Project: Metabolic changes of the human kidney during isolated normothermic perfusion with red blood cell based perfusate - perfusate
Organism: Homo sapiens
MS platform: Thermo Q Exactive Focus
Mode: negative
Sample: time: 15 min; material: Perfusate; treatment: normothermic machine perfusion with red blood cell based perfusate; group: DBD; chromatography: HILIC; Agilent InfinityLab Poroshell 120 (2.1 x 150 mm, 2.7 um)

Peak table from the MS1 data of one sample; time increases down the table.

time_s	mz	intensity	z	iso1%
124	155.108	5.6e4	-	-
124	144.363	5.0e4	-	-
124	127.076	3.9e4	-	-
124	111.000	3.9e4	-	-
124	134.853	3.7e4	-	-
124	259.022	3.5e4	-	-
124	285.206	3.2e4	-	-
124	309.204	1.4e5	-	-
124	169.834	1.1e5	-	-
124	294.181	8.5e4	-	-
124	135.093	6.9e4	-	-
124	211.095	6.5e4	-	-
124	194.093	6.1e4	-	-
124	134.936	4.8e4	-	-
124	135.045	4.7e4	-	-
124	187.051	3.9e4	-	-
124	192.078	3.5e4	-	-
124	139.017	3.2e4	-	-
124	293.175	2.3e5	-	-
124	189.113	1.6e5	-	-
124	178.815	7.1e4	-	-
124	126.905	5.8e4	-	-
124	157.976	5.6e4	-	-
124	206.792	5.4e4	-	-
124	141.868	5.0e4	-	-
124	150.075	5.0e4	-	-
124	144.364	4.8e4	-	-
124	137.036	4.2e4	-	-
124	406.021	4.2e4	-	-
124	356.170	3.8e4	-	-
125	165.997	2.5e5	-	-
125	155.866	8.3e4	-	-
125	182.825	7.4e4	-	-
125	319.152	6.1e4	-	-
125	243.196	6.0e4	-	-
125	437.972	5.9e4	-	-
125	201.983	5.9e4	-	-
125	329.233	5.1e4	-	-
125	125.097	4.7e4	-	-
125	241.181	3.8e4	-	-
125	311.223	3.5e4	-	-
125	226.966	3.2e4	-	-
125	329.152	7.5e4	-	-
125	140.872	6.3e4	-	-
125	173.118	5.6e4	-	-
125	235.120	5.5e4	-	-
125	199.133	4.7e4	-	-
125	266.803	3.2e4	-	-
125	159.048	7.0e4	-	-
125	167.108	6.4e4	-	-
125	169.087	6.1e4	-	-
125	191.107	5.6e4	-	-
125	185.045	4.6e4	-	-
125	416.156	4.1e4	-	-
125	142.209	3.4e4	-	-
126	127.001	5.4e4	-	-
126	211.134	3.8e4	-	-
126	138.875	1.4e5	-	-
126	136.878	1.2e5	-	-
126	142.021	7.1e4	-	-
126	227.129	5.5e4	-	-
126	268.801	5.1e4	-	-
126	161.071	4.1e4	-	-
126	233.918	4.1e4	-	-
126	137.072	4.0e4	-	-
126	280.069	3.3e4	-	-
127	143.060	2.4e5	-	-
127	192.911	1.4e5	-	-
127	439.969	6.0e4	-	-
127	210.842	5.7e4	-	-
127	170.127	5.7e4	-	-
127	164.035	5.1e4	-	-
127	134.937	4.1e4	-	-
127	172.105	3.4e4	-	-
127	594.481	3.4e4	-	-
127	575.466	3.3e4	-	-
127	199.097	3.2e4	-	-
127	200.002	7.5e4	-	-
127	246.117	6.2e4	-	-
127	208.845	4.5e4	-	-
127	270.798	4.3e4	-	-
127	445.332	3.6e4	-	-
127	167.020	3.4e4	-	-
127	196.903	1.1e5	-	-
127	215.165	6.6e4	-	-
127	596.496	5.5e4	-	-
127	259.028	5.0e4	-	-
127	447.347	4.6e4	-	-
128	143.063	1.6e5	-	-
128	123.902	8.9e4	-	-
128	201.113	8.3e4	-	-
128	244.138	3.5e4	-	-
128	125.900	3.3e4	-	-
128	595.493	1.2e5	-	-
129	593.478	6.8e4	-	-
129	539.430	3.3e4	-	-
129	131.061	3.2e4	-	-
130	101.061	2.7e5	-	-
132	268.081	1.5e5	-	-
132	270.079	5.1e4	-	-
133	72.943	2.2e5	-	-
133	159.156	5.7e4	-	-
133	284.055	4.6e4	-	-
134	279.960	3.8e4	-	-
134	158.090	3.8e4	-	-
135	83.033	6.0e4	-	-
135	248.080	5.2e4	-	-
135	143.063	3.8e4	-	-
135	223.110	6.1e4	-	-
135	183.934	3.8e4	-	-
136	136.863	1.6e5	-	-
136	159.048	5.6e4	-	-
137	192.078	3.6e4	-	-
137	136.028	8.7e4	-	-
139	168.999	9.4e4	-	-
139	159.157	4.6e4	-	-
139	229.020	4.1e4	-	-
139	365.209	3.4e4	-	-
140	204.976	5.3e4	-	-
144	140.010	3.3e4	-	-
147	136.898	6.3e4	-	-
149	380.999	3.3e4	-	-
150	159.049	5.0e4	-	-
153	344.028	5.8e4	-	-
155	379.002	9.6e4	-	-
156	389.137	1.7e5	-	-
157	159.050	5.3e4	-	-
158	391.133	5.3e4	-	-
159	390.140	4.1e4	-	-
159	159.048	6.5e4	-	-
159	272.883	4.0e4	-	-
159	278.153	3.2e4	-	-
161	293.054	5.8e4	-	-
161	249.063	5.2e4	-	-
161	197.076	2.9e5	-	-
161	145.087	3.6e4	-	-
161	213.017	1.7e5	-	-
161	159.156	6.5e4	-	-
161	215.014	5.7e4	-	-
163	196.082	7.8e4	-	-
163	159.158	4.7e4	-	-
164	171.004	8.1e4	-	-
164	159.156	5.5e4	-	-
166	113.061	5.4e4	-	-
167	151.061	1.5e5	-	-
168	116.004	2.1e5	-	-
173	124.991	2.6e5	-	-
174	216.961	7.8e4	-	-
174	134.854	3.3e4	-	-
174	201.026	6.6e4	-	-
178	282.039	4.3e4	-	-
178	232.987	4.1e4	-	-
178	230.990	9.2e4	-	-
179	222.080	7.3e4	-	-
180	280.042	1.2e5	-	-
181	243.062	1.3e5	-	-
182	165.837	2.5e5	-	-
182	118.001	1.4e5	-	-
182	226.004	5.0e4	-	-
182	163.840	2.4e5	-	-
182	259.022	9.9e4	-	-
182	214.021	3.7e4	-	-
183	189.000	6.0e4	-	-
183	324.944	4.6e4	-	-
183	134.937	3.9e4	-	-
184	122.033	5.2e4	-	-
185	152.023	8.0e4	-	-
185	151.040	4.8e4	-	-
186	187.002	1.5e5	-	-
186	134.990	6.4e4	-	-
186	279.011	1.9e5	-	-
186	172.005	1.1e5	-	-
186	224.007	9.0e4	-	-
186	166.018	4.0e4	-	-
186	837.001	3.9e4	-	-
187	135.072	6.8e4	-	-
187	194.045	3.6e4	-	-
187	198.026	5.5e4	-	-
187	837.334	4.0e4	-	-
188	174.059	6.6e4	-	-
188	174.002	4.3e4	-	-
189	134.853	3.9e4	-	-
190	694.664	3.7e4	-	-
190	499.655	4.2e4	-	-
191	434.892	3.2e4	-	-
191	200.951	3.7e4	-	-
191	277.014	2.0e5	-	-
191	221.970	6.8e4	-	-
191	498.325	4.4e4	-	-
192	174.008	1.3e5	-	-
192	281.008	6.5e4	-	-
193	347.101	3.7e4	-	-
193	333.915	3.3e4	-	-
193	135.073	7.6e4	-	-
193	134.990	5.6e4	-	-
193	192.989	4.0e4	-	-
193	134.854	3.2e4	-	-
193	200.931	9.5e4	-	-
194	197.958	1.1e5	-	-
194	463.987	4.6e4	-	-
